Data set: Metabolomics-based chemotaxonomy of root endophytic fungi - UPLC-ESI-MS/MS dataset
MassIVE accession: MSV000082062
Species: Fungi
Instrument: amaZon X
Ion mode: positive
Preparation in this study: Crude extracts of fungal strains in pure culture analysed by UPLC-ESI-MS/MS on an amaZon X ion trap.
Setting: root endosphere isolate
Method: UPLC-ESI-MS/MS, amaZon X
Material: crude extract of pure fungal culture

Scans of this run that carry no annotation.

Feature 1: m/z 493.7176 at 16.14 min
strong (>30%): 381.2234 476.1363
medium (5-30%): 191.9777 218.0520 269.0364 382.2650 448.0782 456.2824 474.0183 474.3300 475.2796 477.1589
weak (<5%): 235.9192 270.0716 286.9672 313.9694 336.1100 354.0670 357.0736 405.3111 458.1839 475.5528

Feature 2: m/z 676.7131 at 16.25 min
strong (>30%): 336.1335 350.1701 549.2382 563.2626
medium (5-30%): 218.0982 232.1498 337.1487 351.1841 354.1712 368.1676 449.2419 463.2307 464.2236 550.2812 564.2360
weak (<5%): 236.1019 338.2064 355.1217 450.1702 465.1917 565.2941 576.2885

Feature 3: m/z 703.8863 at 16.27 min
strong (>30%): 350.1520 577.3115
medium (5-30%): 232.0928 250.1523 263.0985 341.3010 351.1652 368.2350 380.2065 419.1517 463.1880 477.2366 569.3267 578.2803 579.4587 591.2318 592.3751 622.9189 648.3239 650.4187 656.2725 665.4285

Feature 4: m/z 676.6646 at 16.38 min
strong (>30%): 336.1367 350.1499 549.2203 563.2546
medium (5-30%): 218.0982 232.0863 337.1476 351.1252 354.1592 368.1401 449.2406 463.2420 464.2216 550.2172 564.2527
weak (<5%): 236.1382 338.0990 352.2194 355.1608 450.2670 551.2428 565.1646

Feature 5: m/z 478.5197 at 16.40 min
strong (>30%): 192.0044 217.9639 336.0669 354.0947 356.1180 460.2152
medium (5-30%): 203.9812 231.9783 235.9305 244.0280 246.9927 247.9760 259.9782 270.0361 272.0088 286.0347 298.0230 312.0383 328.0668 338.0674 355.1613 461.2347

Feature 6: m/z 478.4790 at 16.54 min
strong (>30%): 191.9837 217.9882 247.0010 336.0860 354.0607 356.0784 460.2000
medium (5-30%): 231.9825 235.9677 243.9724 248.0293 260.0199 269.9922 272.0471 286.0339 298.0455 312.0414 328.0566 338.0950 355.0511 357.0832 461.2110

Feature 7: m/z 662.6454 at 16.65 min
strong (>30%): 336.1254 449.2437 549.2321
medium (5-30%): 218.0848 337.1143 354.1276 450.2531 550.2470 551.2625
weak (<5%): 196.0450 219.0719 236.1207 254.1793 338.1934 349.9617 435.2246 451.2402 467.1979 495.1738 535.2391 607.3321

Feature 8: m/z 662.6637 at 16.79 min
strong (>30%): 336.1359 449.2032 549.2561
medium (5-30%): 218.0830 337.1580 354.1357 450.2130 550.2247 551.1829
weak (<5%): 219.1121 236.0450 338.1528 350.1052 355.1312 367.1381 451.2351 467.1977 535.2645 562.3353 563.1920 577.2693 646.3395

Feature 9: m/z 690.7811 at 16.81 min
strong (>30%): 336.1305 350.1644 463.2320 563.2682 577.2676
medium (5-30%): 218.0692 232.0575 337.1393 351.1750 354.1889 368.1347 464.2076 477.2520 564.2853 578.2194 579.1952
weak (<5%): 236.1354 250.1045 352.1509 565.3383 688.2845 689.2774

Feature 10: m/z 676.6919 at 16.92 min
strong (>30%): 336.1151 350.1308 549.2343 563.2802
medium (5-30%): 218.0992 232.1423 337.1562 351.1727 354.2253 368.1467 449.2354 463.2401 464.2575 550.2438 564.2964 565.1949
weak (<5%): 233.0460 250.0721 338.0963 352.2236 450.2276 481.2505

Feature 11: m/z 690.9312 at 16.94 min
strong (>30%): 336.1443 350.1428 463.2184 563.2513 577.2529
medium (5-30%): 218.0411 232.1093 337.1323 351.1647 368.1366 477.2348 564.2515 578.2739 579.2012
weak (<5%): 210.0938 233.0388 354.1073 369.1704 464.2474 478.1991 481.1960 646.4039

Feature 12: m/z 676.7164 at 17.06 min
strong (>30%): 336.1299 350.1552 549.2349 563.2300
medium (5-30%): 218.0586 232.1407 337.1721 351.1705 354.0903 449.2288 463.2259 464.2729 550.1953 564.2135
weak (<5%): 196.1107 219.0805 236.0927 250.0853 338.1408 465.1581 481.2467 565.2130
